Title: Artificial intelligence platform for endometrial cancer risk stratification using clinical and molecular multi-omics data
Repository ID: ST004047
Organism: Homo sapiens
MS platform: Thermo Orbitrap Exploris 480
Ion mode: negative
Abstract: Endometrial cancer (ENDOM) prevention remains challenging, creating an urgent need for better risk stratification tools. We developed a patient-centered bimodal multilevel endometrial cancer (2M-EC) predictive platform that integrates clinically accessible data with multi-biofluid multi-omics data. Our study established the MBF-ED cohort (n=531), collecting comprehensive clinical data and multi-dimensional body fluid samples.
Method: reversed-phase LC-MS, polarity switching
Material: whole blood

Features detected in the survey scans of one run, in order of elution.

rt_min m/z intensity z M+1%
7.88 562.315 1.6e6 - -
7.88 712.455 1.5e6 1 49
7.88 280.116 1.5e6 - -
7.88 239.126 1.4e6 - -
7.88 149.133 1.1e6 - -
7.88 263.127 8.8e5 - -
7.88 365.267 7.5e5 - -
7.88 908.600 7.2e5 - -
7.88 317.212 6.3e5 - -
7.89 347.259 4.0e6 1 25
7.89 343.228 1.4e6 1 31
7.89 658.333 9.0e5 1 46
7.89 215.165 8.2e5 - -
7.89 334.902 7.8e5 - -
7.89 332.905 7.5e5 - -
7.89 552.285 6.9e5 - -
7.89 343.285 6.1e5 - -
7.90 483.312 9.1e5 - -
7.90 375.184 8.9e5 - -
7.90 522.262 8.0e5 - -
7.90 457.295 7.1e5 - -
7.90 469.296 7.0e5 - -
7.91 435.311 4.0e6 1 31
7.91 364.226 1.9e6 - -
7.91 529.353 8.1e5 - -
7.91 584.232 7.5e5 - -
7.92 511.304 2.7e6 - -
7.92 343.249 1.4e6 - -
7.92 303.233 1.3e6 1 18
7.92 313.238 1.2e6 - -
7.94 432.312 6.5e6 1 30
7.94 896.601 1.5e6 1 55
7.94 514.277 1.1e6 - -
7.94 507.369 9.2e5 1 32
7.94 497.290 8.1e5 - -
7.94 391.320 7.5e5 - -
7.94 281.619 7.4e5 2 55
7.94 635.283 6.1e5 - -
7.95 269.212 4.7e6 - -
7.95 361.275 3.1e6 1 30
7.95 608.318 2.6e6 1 27
7.95 502.271 1.8e6 1 26
7.95 513.320 6.5e5 - -
7.95 84.991 6.4e5 - -
7.95 478.326 6.3e5 - -
7.96 529.289 4.2e6 1 30
7.96 227.201 4.0e6 1 17
7.96 512.299 3.4e6 1 25
7.96 353.233 1.6e6 1 19
7.96 281.166 8.0e5 - -
7.96 993.615 7.0e5 - -
7.96 467.241 6.2e5 - -
7.96 224.068 6.2e5 - -
7.97 471.348 4.1e6 1 29
7.97 359.223 1.1e6 1 31
7.97 275.165 8.3e5 - -
7.97 256.192 7.7e5 - -
7.98 335.223 2.8e6 1 28
7.98 445.332 7.6e5 - -
7.98 303.158 6.3e5 - -
7.98 766.538 6.1e5 1 59
7.99 455.316 3.9e6 1 31
7.99 462.963 2.5e6 - -
8.00 485.327 3.6e6 1 35
8.00 373.274 3.0e6 1 28
8.00 264.837 1.2e6 - -
8.00 565.283 1.1e6 1 40
8.00 323.185 1.1e6 - -
8.00 495.278 1.1e6 1 29
8.00 262.840 7.3e5 - -
8.00 266.834 6.6e5 - -
8.00 326.158 6.2e5 - -
8.01 299.223 4.2e6 1 18
8.01 535.400 2.5e6 1 35
8.01 533.384 1.5e6 1 46
8.01 319.153 9.1e5 - -
8.01 325.202 9.0e5 - -
8.01 344.175 6.3e5 - -
8.01 255.133 6.2e5 - -
8.02 83.025 6.1e6 - -
8.02 115.076 3.6e6 - -
8.02 331.228 2.2e6 1 20
8.02 445.296 2.1e6 1 27
8.02 329.233 7.7e5 - -
8.02 327.154 7.1e5 2 50
8.02 193.160 6.3e5 - -
8.02 740.523 6.2e5 1 45
8.03 116.928 6.2e6 - -
8.03 265.217 3.3e6 1 22
8.03 263.201 2.6e6 - -
8.03 249.222 1.6e6 - -
8.03 74.025 1.4e6 - -
8.03 455.337 1.4e6 1 39
8.03 418.182 1.3e6 - -
8.03 501.322 9.7e5 - -
8.03 396.200 9.1e5 - -
8.03 424.247 7.7e5 - -
8.03 180.860 6.7e5 - -
8.03 161.914 6.7e5 - -
8.05 291.196 3.0e6 1 21
